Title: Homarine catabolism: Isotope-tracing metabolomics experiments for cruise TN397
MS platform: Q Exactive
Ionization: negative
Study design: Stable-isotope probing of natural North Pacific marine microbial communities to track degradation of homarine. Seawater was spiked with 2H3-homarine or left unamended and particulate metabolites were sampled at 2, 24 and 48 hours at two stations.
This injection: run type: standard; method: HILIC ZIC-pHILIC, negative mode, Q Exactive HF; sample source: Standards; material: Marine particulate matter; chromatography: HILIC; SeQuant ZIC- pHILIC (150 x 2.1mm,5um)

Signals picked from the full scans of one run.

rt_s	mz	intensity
1011	138.0664	2.9e5
1011	111.0190	2.5e5
1011	113.0346	1.8e5
1011	134.0714	1.6e5
1011	150.0300	1.1e5
1011	61.0362	9.7e4
1011	119.0353	6.5e4
1011	122.0238	5.8e4
1011	84.0443	5.8e4
1011	110.0368	5.6e4
1011	85.0032	4.9e4
1011	112.0506	4.5e4
1011	155.0455	4.4e4
1012	162.0666	3.5e5
1012	125.0347	3.1e5
1012	116.0244	2.7e5
1012	161.0461	2.3e5
1012	119.0241	2.2e5
1012	84.0192	2.0e5
1012	140.0456	1.8e5
1012	152.0458	1.8e5
1012	123.0190	1.6e5
1012	190.0729	1.6e5
1012	139.0504	1.5e5
1012	104.0243	1.5e5
1012	135.0303	1.5e5
1012	110.0237	1.4e5
1012	119.0604	1.4e5
1012	160.0621	1.4e5
1012	94.0036	1.3e5
1012	108.0386	1.3e5
1012	135.0667	1.2e5
1012	161.0825	1.2e5
1012	162.0778	1.1e5
1012	137.0460	1.1e5
1012	188.0573	1.1e5
1012	79.0290	1.0e5
1012	142.0402	1.0e5
1012	191.0571	9.9e4
1012	126.0299	9.5e4
1012	117.0199	9.3e4
1012	132.0194	8.7e4
1012	225.0892	8.2e4
1012	149.0348	7.8e4
1012	213.0894	7.8e4
1012	123.0302	7.5e4
1012	243.1001	6.9e4
1012	176.0824	6.6e4
1012	61.0078	6.6e4
1012	176.0572	6.1e4
1012	180.0773	5.9e4
1012	255.1001	5.1e4
1012	203.0571	4.8e4
1012	146.0463	4.2e4
1012	141.0297	4.1e4
1014	165.0408	6.0e4
1014	188.9540	4.3e4
1016	61.0023	1.2e5
1016	256.9466	4.4e4
1019	80.0107	4.9e4
1020	157.0114	6.2e4
1020	117.0910	4.5e4
1022	61.0046	6.2e4
1023	76.9868	3.8e5
1024	114.9330	4.6e4
1026	83.9930	4.1e4
1027	61.0368	7.2e4
1028	194.9055	1.3e5
1028	116.0788	4.2e4
1029	98.9657	1.8e5
1030	122.0349	5.0e5
1030	61.0270	1.2e5
1030	225.0892	4.4e4
1032	117.9277	1.3e5
1032	158.0158	4.2e4
1033	187.1446	5.2e4
1034	76.9868	4.9e5
1034	61.0045	4.7e4
1035	124.0506	2.8e5
1035	128.0707	8.9e4
1035	61.0364	8.5e4
1035	249.1457	7.6e4
1036	228.0697	5.1e4
1037	91.0389	6.0e4
1038	134.9809	1.3e5
1039	112.9362	9.5e4
1041	68.0242	7.2e4
1042	272.9246	5.3e4
1042	211.9118	5.1e4
1043	112.0029	4.1e4
1044	61.0175	4.9e5
1044	76.9902	3.4e5
1044	213.0736	8.3e4
1044	162.0302	5.4e4
1044	125.0711	5.1e4
1045	124.0506	5.2e5
1045	160.0509	2.3e5
1045	174.0666	9.8e4
1045	159.0304	9.7e4
1045	121.0590	7.5e4
1045	146.0463	7.3e4
1045	196.0625	7.0e4
1045	199.0621	6.8e4
1045	188.0938	5.9e4
1045	93.0194	5.7e4
1045	117.0910	5.7e4
1045	177.0411	5.3e4
1045	185.0462	5.3e4
1045	190.0617	5.2e4
1045	182.0563	4.8e4
1045	132.0387	4.3e4
1045	137.0710	4.3e4
1045	127.0140	4.1e4
1046	256.9469	5.1e4
1046	139.0504	1.5e5
1046	147.0304	1.1e5
1046	137.0460	1.1e5
1046	156.0560	7.6e4
1046	93.0276	6.2e4
1046	153.0297	5.0e4
1046	219.0882	4.1e4
1046	139.0616	4.1e4
1047	161.0461	1.9e5
1047	205.0729	8.7e4
1047	119.0353	7.5e4
1047	123.0302	6.4e4
1047	84.0443	5.4e4
1047	141.0660	5.2e4
1047	123.0383	4.7e4
1048	107.0370	8.7e4
1048	162.0778	7.3e4
1048	205.1594	5.5e4
1048	207.9530	4.4e4
1048	131.0434	4.2e4
1048	83.9930	4.1e4
1049	148.0620	7.3e4
1049	122.0714	6.3e4
1049	199.0734	5.3e4
1049	61.0045	5.3e4
1049	168.0771	4.9e4
1049	167.0568	4.2e4
1051	61.1151	2.1e5
1051	115.0390	1.4e5
1051	112.9362	5.4e4
1052	169.0513	6.6e4
1052	92.0130	5.4e4
1053	118.0400	5.0e5
1053	89.0134	2.4e5
1053	172.0622	2.0e5
1053	135.0302	1.4e5
1053	183.0671	1.0e5
1053	225.0891	7.5e4
1053	149.0347	5.4e4
1053	237.0894	5.0e4
1054	96.9590	4.9e5
1054	61.0104	4.6e4
1055	171.1384	5.9e4
1056	61.0016	2.3e5
1056	161.0826	1.3e5
1056	61.0268	1.1e5
1056	155.0356	6.9e4
1056	176.0572	6.4e4
1056	203.0571	6.2e4
1056	164.0652	6.0e4
1056	118.0036	5.9e4
1056	147.0555	5.9e4
1056	107.0604	5.1e4
1056	243.0999	5.0e4
1056	185.0462	4.8e4
1057	180.0774	6.0e4
1058	116.9275	4.5e5
1058	200.0573	6.6e4
1058	188.0936	4.3e4
1059	61.0360	9.2e4
1059	156.9423	8.6e4
1059	283.2646	5.5e4
1059	256.9468	4.4e4
1059	97.0396	5.2e5
1059	69.0082	3.7e5
1059	67.0289	3.1e5
1059	146.0715	2.2e5
1059	104.0243	2.0e5
1059	94.0287	2.0e5
1059	134.0714	1.9e5
1059	164.0458	1.7e5
1059	123.0190	1.6e5
1059	94.0035	1.6e5
1059	138.0300	1.5e5
1059	160.0621	1.4e5
1059	133.0591	1.1e5
1059	200.0937	1.1e5
1059	176.0459	9.1e4
1059	84.0443	7.8e4
1059	178.0729	6.9e4
1059	61.0368	6.9e4
1059	176.0824	6.7e4
1059	85.0032	6.6e4
1059	96.0444	6.1e4
1059	96.0192	6.1e4
1059	242.1049	5.5e4
1059	112.0506	5.4e4
1059	241.0844	5.2e4
1059	119.0479	4.9e4
1059	134.0544	4.5e4
1060	116.0244	2.6e5
1060	137.0347	2.2e5
1060	73.0157	2.2e5
1060	146.0351	2.0e5
1060	108.0556	1.7e5
1060	117.0198	1.5e5
1060	158.0465	1.1e5
1060	144.0194	5.0e4
1060	190.0617	4.4e4
1060	126.0186	4.2e4
1061	93.0447	7.9e4
1061	165.0409	7.1e4
1061	109.9409	6.8e4
1061	170.0466	5.3e4
1063	127.0503	1.2e5
1064	135.9442	4.2e5
1064	149.0541	6.9e4
1065	137.9396	2.0e5
1066	214.0808	1.0e5
1066	80.0107	4.2e4
1067	164.9387	4.8e4
1069	272.9248	4.5e4
1070	123.0302	4.2e4
1071	115.0058	4.6e4
1072	229.0844	5.5e4
1072	164.0651	4.5e4
1072	177.0411	6.2e4
1073	61.0272	1.1e5
1073	157.0114	4.2e4
1074	167.0567	4.7e4
1075	99.0553	6.5e4
1075	222.9297	6.1e4
1075	96.0192	4.6e4
1078	215.0095	5.0e4
1080	123.0384	5.5e4
1080	99.0076	5.2e4
1080	123.0666	4.7e4
1081	146.0544	8.3e4
1081	117.0910	5.9e4
1081	155.0454	4.4e4
1082	213.0736	7.5e4
1082	199.0734	6.0e4
1082	211.9121	4.8e4
1082	164.0652	4.5e4
1082	215.0936	4.2e4
1083	164.0571	4.7e4
1083	83.9930	4.7e4
1086	61.0174	4.9e5
1086	108.0386	1.2e5
1086	97.0032	8.2e4
1086	148.0620	6.3e4
1086	125.0711	6.3e4
1086	137.0710	4.6e4
1087	123.0554	5.1e5
1087	97.0396	4.9e5
1087	99.0189	4.0e5
1087	140.0456	1.9e5
1087	149.0541	1.1e5
1087	116.0343	7.4e4
1087	182.0565	4.4e4
1087	228.0696	4.4e4
1088	61.0269	9.0e4
1088	188.9540	4.6e4
1089	123.0383	4.6e4
1091	159.0669	3.8e5
1091	186.0780	2.5e5
1091	89.0134	2.4e5
1091	137.0347	2.2e5
1091	119.0241	2.2e5
1091	177.0776	2.0e5
1091	185.0827	9.8e4
1091	115.0291	8.8e4
1091	176.0824	6.7e4
1092	76.0028	2.7e5
1092	158.0352	1.1e5
1092	142.0402	1.1e5
1092	107.0370	1.0e5
1092	151.0617	1.0e5
1092	96.0192	8.7e4
1092	68.0242	8.7e4
1092	169.0513	8.0e4
1092	154.0614	7.9e4
1092	159.0305	7.8e4
1092	93.0195	7.2e4
1092	143.0354	7.0e4
1092	176.0572	6.7e4
1092	149.0348	6.4e4
1092	211.0735	6.0e4
1092	207.0883	6.0e4
1092	132.0387	5.6e4
1092	141.0297	5.6e4
1092	203.0572	5.6e4
1092	226.0733	5.1e4
1092	188.0936	4.7e4
1092	124.0784	4.5e4
1092	96.0318	4.2e4
1093	128.0092	5.5e4
1094	114.0186	2.2e5
1094	104.0243	1.6e5
1094	117.0197	1.3e5
1094	79.0290	1.2e5
1094	191.0570	1.2e5
1094	216.0889	1.1e5
1094	151.0505	9.4e4
1094	135.0191	8.6e4
1094	193.0728	8.3e4
1094	230.1046	7.5e4
1094	228.0890	7.4e4
1094	119.0478	7.0e4
1094	170.0466	6.9e4
1094	177.0412	6.7e4
1094	93.0276	6.5e4
1094	123.0302	6.0e4
1094	180.0773	5.6e4
1094	108.0444	5.6e4
1094	61.0431	5.3e4
1094	208.9496	5.3e4
1094	181.0726	5.2e4
1094	136.0142	4.6e4
1094	190.0618	4.6e4
1095	118.0400	4.8e5
1095	171.0670	3.7e5
1095	133.0398	2.0e5
1095	202.0731	1.6e5
1095	155.0356	7.7e4
1095	199.0621	7.0e4
1095	92.0130	5.4e4
1095	168.0771	4.4e4
1097	61.0271	8.8e4
1097	112.0506	4.2e4
1097	237.0893	4.2e4
1097	263.9119	4.8e4
1101	85.0396	5.9e4
1102	256.9467	5.1e4
1102	211.9116	4.5e4
1105	118.0400	5.1e5
1105	149.0460	2.6e5
1105	117.0198	1.3e5
1105	196.0624	8.1e4
1105	178.0729	4.8e4
1105	199.0733	4.3e4
1106	138.0664	2.9e5
1106	187.0620	1.8e5
1106	135.0667	1.1e5
1106	174.0779	1.0e5
1106	107.0369	9.4e4
1106	228.0698	6.3e4
1106	160.0702	5.5e4
1106	217.0728	5.3e4
1106	185.0462	5.0e4
1106	100.9981	4.1e4
1106	108.0323	4.1e4
1106	153.0661	4.1e4
1107	99.0077	5.1e4
1109	132.9833	5.1e5
1109	96.0080	1.9e5
1109	146.0464	6.6e4
1109	141.0661	5.6e4
1109	162.0302	5.5e4
1109	255.1001	5.4e4
1109	230.1046	5.3e4
1109	121.0590	5.0e4
1109	218.1046	4.6e4
1109	119.0479	4.5e4
1110	86.0236	5.1e5
1110	84.0192	2.1e5
1110	94.0400	9.2e4
1110	210.0783	8.7e4
1110	135.0384	5.4e4
1110	153.0297	5.0e4
1110	127.0140	4.1e4
1110	74.0235	3.5e5
1110	71.0127	7.4e4
1111	157.0114	6.3e4
1111	118.0036	5.1e4
1111	167.0568	4.1e4
1112	214.0801	9.2e4
1112	155.0355	6.9e4
1112	283.2645	6.2e4
1113	61.0272	1.0e5
1114	138.9313	1.6e5
1115	61.0021	2.0e5
1118	158.9246	3.7e5
1118	260.8614	7.6e4
1119	168.0771	4.3e4
1120	105.0447	5.0e5
1120	76.9902	3.7e5
1120	78.9579	1.3e5
1120	61.0360	1.1e5
1120	176.0572	6.4e4
1120	132.0387	5.6e4
1120	96.0444	5.1e4
1120	170.0466	4.7e4
1120	153.0297	4.5e4
1120	182.0565	4.2e4
1121	115.0058	4.3e4
